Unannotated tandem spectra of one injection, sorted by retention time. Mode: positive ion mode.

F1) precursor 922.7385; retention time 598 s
905.7479 79
887.7350 7
627.5223 11
626.5210 7
625.5088 51
624.5057 41
623.4975 28
622.4915 12
621.4863 4
603.5240 29
602.5221 28
601.5095 100
600.5056 95
599.5017 33
339.2841 5
338.2780 9
337.2739 10
288.2400 5
287.2374 6
270.2285 4
269.2260 4
203.1784 4

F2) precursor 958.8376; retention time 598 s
941.7496 8
900.7117 14
876.7101 100
875.7014 7
873.6907 8
821.4802 4
659.5683 4
637.5212 5
630.6176 3
613.5163 4
611.5002 4
599.5081 5
88.1131 13

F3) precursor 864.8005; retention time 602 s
864.7933 100
605.5518 2
577.5166 17
551.5012 7
88.1139 50

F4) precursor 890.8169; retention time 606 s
890.8087 100
873.7480 4
617.5138 1
603.5345 9
577.5178 37
575.5030 6
88.1134 43

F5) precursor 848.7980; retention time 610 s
831.7344 40
813.7184 11
605.5403 17
604.5374 12
603.5266 43
602.5214 31
601.5192 7
579.5269 8
578.5225 7
577.5095 48
576.5067 38
575.4948 100
574.4902 76
573.4871 22
553.5085 29
552.5062 31
551.4955 79
550.4905 65
549.4815 64
548.4747 34
547.4691 17
525.4783 5

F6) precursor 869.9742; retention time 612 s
782.6151 18
782.5671 100
768.5948 22
598.5873 6
598.4837 13
552.5219 12
550.5026 24
548.4638 21
547.4774 12
524.4868 12
184.0768 9
184.0680 4
88.1137 4

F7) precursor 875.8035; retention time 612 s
858.7531 85
857.7509 4
840.7427 11
604.5284 8
603.5237 9
602.5136 75
601.5097 77
600.5079 38
599.5053 7
580.5277 23
579.5244 32
578.5142 88
577.5098 100
576.5035 74
575.4965 42
574.4908 18
573.4834 4
264.2402 3
263.2330 3
262.2244 3

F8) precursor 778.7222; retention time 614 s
778.7280 62
761.7013 13
743.6203 10
589.5504 6
561.5206 100
533.4976 5
521.4518 6
519.4406 17
507.4814 3
505.4600 19
495.4425 3
481.4619 80
479.4471 7
473.3288 4
116.1433 6

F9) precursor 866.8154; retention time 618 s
866.8107 100
579.5346 2
551.5002 1
88.1127 24

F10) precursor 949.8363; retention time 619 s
932.7758 35
652.5367 15
651.5349 7
650.5199 21
649.5193 10
648.5048 20
647.5006 9
628.5364 23
627.5356 10
626.5225 4
604.5372 100
603.5328 60
602.5212 6
601.5203 3
341.3040 5
311.2364 5

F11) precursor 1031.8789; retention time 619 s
1031.8770 100
1014.6762 10
1013.9997 6
996.6294 8
966.6210 12
954.8211 6
936.5480 67
930.7278 25
930.6853 4
924.5102 6
880.7458 9
855.7432 4
853.7191 6
834.5037 5
829.7015 7
822.5070 18
822.4624 12
578.5228 7
201.0716 3
200.1241 9
184.0698 7
175.1463 7

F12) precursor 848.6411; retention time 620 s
846.0535 4
831.7436 9
603.5336 37
577.5163 44
575.5012 100
551.5015 77
549.4860 66
547.4725 13
313.2747 5
263.2379 6
239.2378 4

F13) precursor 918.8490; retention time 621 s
918.8427 39
615.8981 5
614.8947 72
613.8903 100
612.8847 8
88.1135 12

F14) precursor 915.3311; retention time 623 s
915.3300 100
614.8943 3
613.8907 19
612.8842 45
611.8779 63
610.8710 61
609.8657 8

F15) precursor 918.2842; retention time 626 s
614.8970 17
613.8907 100
612.8857 17

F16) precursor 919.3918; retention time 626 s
615.8987 8
614.8951 100
613.8916 60
612.8865 5

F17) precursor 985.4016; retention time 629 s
985.4059 100
968.8137 4
602.5124 5
590.5060 4
103.1313 4
102.1274 47
88.1134 23
74.0988 4

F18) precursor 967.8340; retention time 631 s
967.8436 100
931.7328 7
931.6984 3
907.7117 3
882.7932 18
882.7478 67
619.5255 3
134.0652 3
59.0633 3

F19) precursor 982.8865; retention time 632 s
982.8734 100
965.8179 12
881.7494 34
685.6006 2
684.5840 3
682.6011 1
682.5655 6
681.5828 7
680.5708 2
640.4984 7
639.4907 4
639.4655 2
604.5479 4
603.5248 5
578.5198 5
577.5203 2
577.5101 2
292.2284 2
150.1056 2
123.1028 1
100.1112 5
74.0998 4

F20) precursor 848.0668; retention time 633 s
830.8578 11
760.5833 86
602.5163 95
579.5192 9
577.5282 65
576.5009 70
575.4942 84
574.4880 28
551.5203 9
551.4971 46
549.5051 100
548.5854 55
548.5543 18
184.0768 11

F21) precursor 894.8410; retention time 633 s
894.8373 100
877.8864 1
859.7055 5
847.6937 1
834.7537 2
829.6690 5
828.6461 1
807.5707 3
806.5527 1
623.4916 4
599.5077 1
579.5498 1
579.5328 1
577.5095 1
577.3837 1
552.5002 1
325.1016 1
324.1035 1
88.1137 11
59.0650 1

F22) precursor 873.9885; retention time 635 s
856.8377 11
856.7735 25
856.7432 36
786.6058 31
758.5826 9
758.5560 7
602.5341 7
602.5085 12
600.6066 21
600.5087 88
599.5044 32
578.5158 24
577.5334 18
576.5051 100
575.5240 7
575.4969 44
574.5890 31
574.4913 27
573.4822 8
552.5023 19
551.5082 7
184.0739 7

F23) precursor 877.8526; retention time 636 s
874.9926 3
860.7769 10
606.5527 6
604.5360 92
603.5328 56
580.5361 58
579.5328 35
578.5195 100
577.5167 71
576.5052 56
575.5024 34

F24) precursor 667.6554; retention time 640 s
370.3546 100
369.3510 79
161.1331 4
147.1173 4

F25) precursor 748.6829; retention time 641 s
731.7592 22
385.2842 5
380.2177 9
379.2147 9
370.3559 32
369.3535 21
320.1960 14
319.1955 28
184.0733 10
100.1132 100
83.0871 5

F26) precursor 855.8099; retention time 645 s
855.8105 100
610.5739 2
609.5766 2
582.5435 31
581.5413 26
580.5362 18
579.5378 4
554.5141 15
553.5110 23
552.5060 13
551.5007 3

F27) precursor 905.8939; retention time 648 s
888.8083 10
632.5677 18
631.5644 8
608.5670 32
607.5656 17
606.5500 100
605.5474 71
604.5356 88
603.5321 60
580.5363 5
578.5204 10
577.5161 5
576.5061 8

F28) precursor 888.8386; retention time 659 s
888.8288 100
871.8053 20
615.5694 6
603.5330 7
601.5172 12
593.5868 5
591.5690 52
589.5534 72
587.5366 19
565.5546 4

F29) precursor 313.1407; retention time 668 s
296.1174 4
295.2037 5
269.0352 7
205.0919 37
161.1334 4
149.0232 100
105.0262 4
91.0555 75
88.1142 8

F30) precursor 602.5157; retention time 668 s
602.5115 100
585.4355 3
417.2599 4
416.2584 5
88.1132 43

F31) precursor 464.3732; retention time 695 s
464.3724 100
447.3459 4
447.1146 5
431.0865 3
429.3694 6
343.0154 5
102.1284 3
88.1135 5
74.0982 98

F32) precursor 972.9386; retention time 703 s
955.9053 27
699.6666 15
675.6632 81
673.6478 100
671.6313 11
647.6287 4
603.5372 8
601.5175 14

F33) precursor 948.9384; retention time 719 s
948.9298 84
931.9027 15
675.6639 69
649.6479 100
647.6322 23
605.5495 5
577.5175 13
563.5352 4

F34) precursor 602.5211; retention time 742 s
602.5148 100
585.4478 3
525.2242 2
417.2577 12
416.2553 7
415.2557 2
133.0856 2
88.1131 58

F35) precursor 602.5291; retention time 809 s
585.4468 5
567.4814 4
537.2515 7
525.2114 4
524.8195 3
417.2568 15
416.2555 14
415.2525 6
413.2651 4
133.0860 5
88.1132 100

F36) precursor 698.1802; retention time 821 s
698.1788 58
656.1730 8
638.1582 100
594.1675 21
521.1411 11

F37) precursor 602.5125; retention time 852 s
602.5134 100
585.4427 4
542.8688 3
525.2162 3
520.2603 2
417.2602 7
416.2614 5
133.0862 2
88.1132 50

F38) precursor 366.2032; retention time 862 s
366.1992 35
349.2906 3
331.2510 5
279.0934 100
223.1087 4
201.0460 11
88.1130 58

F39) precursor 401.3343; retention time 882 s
384.3443 4
384.2864 8
383.3279 21
365.3218 7
341.0945 16
280.9361 3
269.1076 5
175.1100 3
102.1281 4
89.1168 28
88.1130 100
59.0645 6

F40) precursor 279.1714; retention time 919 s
219.0900 4
219.0541 13
219.0173 3
205.0852 11
201.0457 44
173.0508 4
159.0327 19
158.9963 29
149.0231 100
121.0283 4
98.9759 38
88.1133 61

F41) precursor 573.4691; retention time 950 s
573.4664 100
571.6474 3
556.4194 3
556.3728 1
556.3445 1
555.3396 2
538.5322 1
538.4684 1
513.5255 1
513.2417 1
513.1905 2
513.1682 1
490.2609 1
486.2919 1
472.2490 1
455.2349 4
387.2128 1
295.1338 1
184.0702 1
183.0652 2
88.1164 1
59.0638 18

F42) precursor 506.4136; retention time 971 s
506.4202 45
116.1438 100
88.1135 21

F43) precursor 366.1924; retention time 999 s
331.2555 5
279.0927 100
223.1075 4
201.0454 9
88.1131 56

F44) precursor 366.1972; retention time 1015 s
366.1989 30
331.2602 4
279.0932 100
223.1071 3
201.0462 10
88.1130 59

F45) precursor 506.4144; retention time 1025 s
506.4205 52
116.1436 100
88.1133 24

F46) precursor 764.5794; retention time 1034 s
764.5717 100
663.4530 1
623.5045 4
617.1802 21
616.1774 6
579.5322 19
184.0730 1
102.1284 9

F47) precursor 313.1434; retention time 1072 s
255.1704 4
212.1186 4
205.0871 34
164.9208 6
149.0222 100
91.0550 83

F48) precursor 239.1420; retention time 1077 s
239.1422 100
222.1731 3
222.1342 2
221.1141 3
197.1085 2
197.0941 14
170.0812 7
169.0997 3
163.0756 26
155.0910 2
155.0442 9
154.0843 9
139.1176 2
128.0359 3
127.0519 5
123.0785 2
119.0880 3
117.0903 2
112.0440 3
110.0218 7
105.0325 11
77.0360 4

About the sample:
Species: Homo sapiens
Run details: material: postmortem serum; clinical group: Sudden Infant Death Syndrome; method: positive mode
Study: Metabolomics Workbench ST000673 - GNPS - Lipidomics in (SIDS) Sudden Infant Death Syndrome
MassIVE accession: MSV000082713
